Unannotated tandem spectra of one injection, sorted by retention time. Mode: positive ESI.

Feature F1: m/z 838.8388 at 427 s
90.9766	26
136.9801	2
146.8946	2
158.9644	36
189.1697	2
226.9522	100
294.9385	3
315.2028	2
362.9269	32
399.4637	2
430.9124	19
465.5108	2
804.5243	3

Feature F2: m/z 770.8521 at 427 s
90.9768	30
158.9644	46
226.9521	100
294.9399	2
362.9275	26
398.2043	2
430.9160	8
689.5929	2

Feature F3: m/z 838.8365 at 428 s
90.9768	27
91.9313	2
96.9798	2
105.0637	2
129.0175	2
158.9647	38
197.9965	2
226.9521	100
294.9392	2
362.9253	19
430.9139	15

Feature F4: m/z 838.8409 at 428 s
90.9769	28
138.9611	1
158.9645	41
226.9522	100
294.9406	3
321.3645	2
362.9271	23
430.9135	15
765.9240	2

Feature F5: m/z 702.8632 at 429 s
90.9768	37
91.9248	2
117.9616	2
133.8903	2
158.9644	59
202.9291	2
226.9520	100
362.9276	22
430.9102	3
587.1226	2

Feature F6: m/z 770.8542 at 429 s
90.9493	2
90.9768	40
124.0504	2
158.9645	43
226.9522	100
241.0717	7
294.9384	2
362.9268	24
430.9118	13
538.9165	2

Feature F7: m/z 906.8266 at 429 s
90.9768	28
147.1514	2
149.0168	2
158.9646	47
226.9520	100
267.8250	3
282.7252	2
362.9278	26
430.9147	13
662.8346	3
723.1802	3
768.9235	3
867.2913	3

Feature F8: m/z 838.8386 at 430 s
90.9768	23
158.9644	46
226.9522	100
294.9393	3
362.9280	25
430.9145	24
456.7274	2
647.3761	2

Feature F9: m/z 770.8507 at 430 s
90.9767	40
92.0668	2
102.9229	2
158.9644	61
226.9521	100
241.0707	3
275.1389	2
294.1421	2
294.9380	3
362.9277	29
430.9149	11
468.7276	2
475.9071	2
528.1489	2
663.6519	2
747.3768	2

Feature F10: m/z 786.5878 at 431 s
150.9923	2
364.2400	3
562.3375	12
674.4592	16
771.4973	3
786.5872	100

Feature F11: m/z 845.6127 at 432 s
161.0967	2
187.0763	2
189.0920	8
205.0863	4
207.1028	8
215.0708	1
217.0870	5
219.0666	1
233.0808	8
235.0975	6
251.0920	5
261.0758	2
279.0862	14
297.0969	15
352.2861	1
449.2150	2
561.3416	5
621.3586	1
673.4666	7
733.4890	5
785.5920	8
845.6132	100

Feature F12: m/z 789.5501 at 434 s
159.0813	1
161.0965	3
187.0760	4
189.0916	7
191.0698	1
205.0865	3
207.1019	10
215.0710	1
217.0858	6
233.0812	7
235.0970	8
251.0903	4
261.0758	4
279.0863	17
297.0968	15
305.1732	1
393.1528	1
505.2771	5
617.4037	9
677.4245	4
729.5297	12
789.5502	100

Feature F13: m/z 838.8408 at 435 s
90.9767	24
158.9644	40
159.1896	1
186.0215	1
190.1364	1
226.9521	100
227.9371	1
294.9379	2
362.9271	23
430.9166	15
508.1849	1
566.7535	2

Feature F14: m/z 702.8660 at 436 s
84.9040	1
90.9768	37
158.9644	58
162.8300	2
219.8051	2
226.9520	100
294.9376	3
362.9276	19
394.7417	2
430.9153	7
504.9209	2
511.2591	2
641.6232	2

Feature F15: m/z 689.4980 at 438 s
149.0420	1
211.0917	1
244.7710	1
353.1225	4
421.2569	1
447.2325	1
465.2469	13
467.2379	1
494.6798	1
577.3720	24
689.4977	100

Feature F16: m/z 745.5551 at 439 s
95.0854	2
118.9654	2
123.9622	2
195.0032	43
205.0373	2
339.8468	2
409.1858	7
521.3079	14
551.5050	4
615.5507	2
633.4331	24
745.5616	100

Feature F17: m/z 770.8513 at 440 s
90.9768	35
91.9304	1
158.9644	57
226.9520	100
241.0714	2
272.0481	1
294.9387	3
362.9279	18
430.9151	8
535.1353	1
698.8870	2

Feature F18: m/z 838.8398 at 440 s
90.9768	31
134.0767	1
158.9644	46
193.1640	1
226.9521	100
294.9396	2
362.9274	24
430.9149	18
583.7001	1

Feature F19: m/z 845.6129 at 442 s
159.0814	2
161.0966	2
187.0759	4
189.0909	9
205.0871	7
207.1017	9
215.0714	4
217.0866	6
233.0811	28
233.1022	2
235.0978	4
251.0919	19
261.0759	23
279.0864	41
297.0964	25
305.1723	2
417.2960	2
449.2191	2
561.3428	5
673.4653	8
785.5946	10
845.6132	100

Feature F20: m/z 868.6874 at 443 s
118.0407	5
189.0907	9
205.0866	7
207.1023	5
233.0815	28
251.0921	6
261.0757	12
279.0862	64
297.0966	100
335.3517	5
409.2232	7
451.3499	5
472.9214	6
488.9031	6
667.4826	6
850.3444	6

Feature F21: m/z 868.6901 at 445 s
90.9773	7
107.8715	5
152.8505	6
205.0878	9
233.0814	28
244.2806	7
251.0919	8
261.0754	43
279.0871	74
297.0963	100
355.8669	7
479.1119	7
493.6678	6
608.7256	6
619.8643	7

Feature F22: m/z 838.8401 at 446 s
90.9769	31
91.9257	2
118.1299	1
158.9645	39
226.9521	100
294.9397	5
348.3656	1
362.9274	21
430.9160	23
494.3065	1
671.7507	1

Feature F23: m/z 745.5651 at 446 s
91.9314	1
195.0032	27
239.0684	1
297.0586	1
391.1732	1
409.1830	5
413.3240	1
459.3019	1
521.3105	9
633.4343	22
665.1514	1
705.7769	1
745.5612	100

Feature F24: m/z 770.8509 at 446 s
90.9768	47
158.9644	65
226.9520	100
244.8687	1
294.9384	2
362.9262	20
430.9142	9

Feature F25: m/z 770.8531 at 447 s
90.9768	36
135.1210	1
145.1818	1
158.9645	47
219.7941	1
226.9521	100
241.0715	2
294.9388	4
362.9279	25
430.9149	11
441.9099	1
530.1464	1
579.8928	1
761.9393	1

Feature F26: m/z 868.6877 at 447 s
176.1851	4
182.7945	4
189.0914	4
207.1021	7
233.0813	18
251.0914	8
261.0760	18
279.0865	50
297.0968	100
297.1272	7
372.3285	4
774.3574	5

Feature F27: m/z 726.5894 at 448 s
82.9109	3
101.9805	4
151.1017	4
163.0755	15
181.0501	52
207.0654	8
209.0817	23
225.0760	4
235.0602	27
253.0710	100
271.0823	7
309.1327	16
321.2556	4
327.1443	20
584.9197	4
723.3359	4

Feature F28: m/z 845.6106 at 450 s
96.8717	2
147.0810	3
177.0917	2
187.0751	8
187.8123	2
189.0917	3
205.0862	12
207.1023	3
215.0709	3
233.0811	19
251.0913	20
261.0753	18
269.1024	2
278.8244	2
279.0865	36
297.0963	35
449.2125	2
673.4639	6
733.4843	3
785.5909	8
812.4139	2
845.6119	100

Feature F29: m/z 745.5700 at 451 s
95.0860	2
144.0194	1
195.0032	54
258.7220	2
409.1865	6
521.3097	20
523.9225	2
551.5044	6
633.4352	30
633.5343	2
745.5614	100

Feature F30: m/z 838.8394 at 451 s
90.9767	24
158.9644	39
226.9520	100
261.8733	1
294.9389	6
362.9276	26
430.9127	14
484.4228	2

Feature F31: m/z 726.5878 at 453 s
152.9505	2
163.0756	9
181.0500	18
181.0853	2
191.0712	2
207.0650	8
209.0814	10
235.0610	3
253.0708	19
271.0811	2
309.1324	3
327.1447	2
338.0073	2
360.0980	2
685.3205	4
685.4368	100

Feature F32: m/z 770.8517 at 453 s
84.8986	1
90.9767	30
100.8965	1
133.1309	1
149.8897	1
158.9643	50
226.9520	100
294.9391	2
362.9263	21
430.9147	9

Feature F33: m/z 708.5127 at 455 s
301.9323	1
327.0785	9
383.1415	23
439.2036	49
495.2667	100
551.3292	63
551.3957	1
551.4150	1
607.3927	76
663.4551	55

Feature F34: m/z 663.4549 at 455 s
251.0468	1
327.0782	30
383.1417	46
439.2042	70
495.2666	100
551.3290	39
607.3920	22
663.4519	5

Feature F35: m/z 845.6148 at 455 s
177.0914	3
185.2057	3
187.0759	7
189.0908	4
205.0863	14
207.1021	3
215.0704	5
233.0815	25
239.2438	3
251.0917	24
261.0761	18
279.0864	61
297.0967	55
347.2385	3
365.2091	3
417.2970	5
529.2937	3
590.6072	3
603.4640	3
738.8563	3
785.5804	5
845.6139	100

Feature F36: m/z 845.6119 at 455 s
108.0010	2
134.1735	2
147.0809	3
159.0804	3
177.0910	2
187.0756	3
189.0917	8
205.0866	13
207.1020	8
215.0709	2
217.0888	2
233.0810	20
243.0663	3
251.0912	31
261.0757	14
279.0864	69
297.0969	54
362.1903	2
561.3446	4
673.4650	4
785.6005	4
845.6122	100

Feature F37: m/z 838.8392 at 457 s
90.9768	27
158.9643	50
206.8983	1
226.9518	100
294.9378	6
334.4096	2
362.9275	23
430.9152	18
498.9023	2
508.8338	2
626.9711	2
666.2463	2

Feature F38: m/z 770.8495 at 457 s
90.9767	33
91.9259	2
158.9644	48
226.9518	100
294.9398	6
362.9271	24
380.7539	1
430.9177	11
611.7596	1

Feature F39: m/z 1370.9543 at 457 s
85.0711	3
91.9301	4
150.0991	4
302.9267	4
317.2989	4
371.3403	4
383.1414	15
439.2023	53
495.2675	100
551.3292	42
607.3922	41
663.4528	47
708.5147	5
986.6816	5

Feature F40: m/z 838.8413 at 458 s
90.9768	34
95.8732	1
158.9644	54
165.1625	1
226.9518	100
294.9391	3
362.9275	26
430.9135	23

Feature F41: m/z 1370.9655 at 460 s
130.8777	2
214.2556	3
327.0788	5
383.1419	13
398.9507	2
439.2032	36
495.2663	100
551.3293	59
587.2990	2
607.3921	40
663.4551	61
682.8075	3

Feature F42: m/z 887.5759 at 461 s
85.0288	7
90.0380	1
90.9767	2
97.0287	2
127.0388	2
167.9799	2
203.9048	1
226.9525	3
299.2573	2
347.0973	3
405.1388	3
611.5586	1
645.3474	30
751.5071	19
887.5720	100

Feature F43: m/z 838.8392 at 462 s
90.9768	29
158.9644	50
226.9520	100
294.9389	5
362.9269	23
430.9144	17
498.9021	2

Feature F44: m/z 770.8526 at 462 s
90.9768	33
158.9643	46
226.9520	100
294.9388	4
362.9268	25
430.9146	10

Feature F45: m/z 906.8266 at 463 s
90.9768	26
158.9643	41
226.9519	100
294.9385	4
362.9272	24
430.9140	24
498.9024	1

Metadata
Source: Bacillus subtilis
Instrument: Q Exactive
Genotype: surfactin (srf) cluster knockout
Study: IIN - Bacillus subtilis delta-SRF
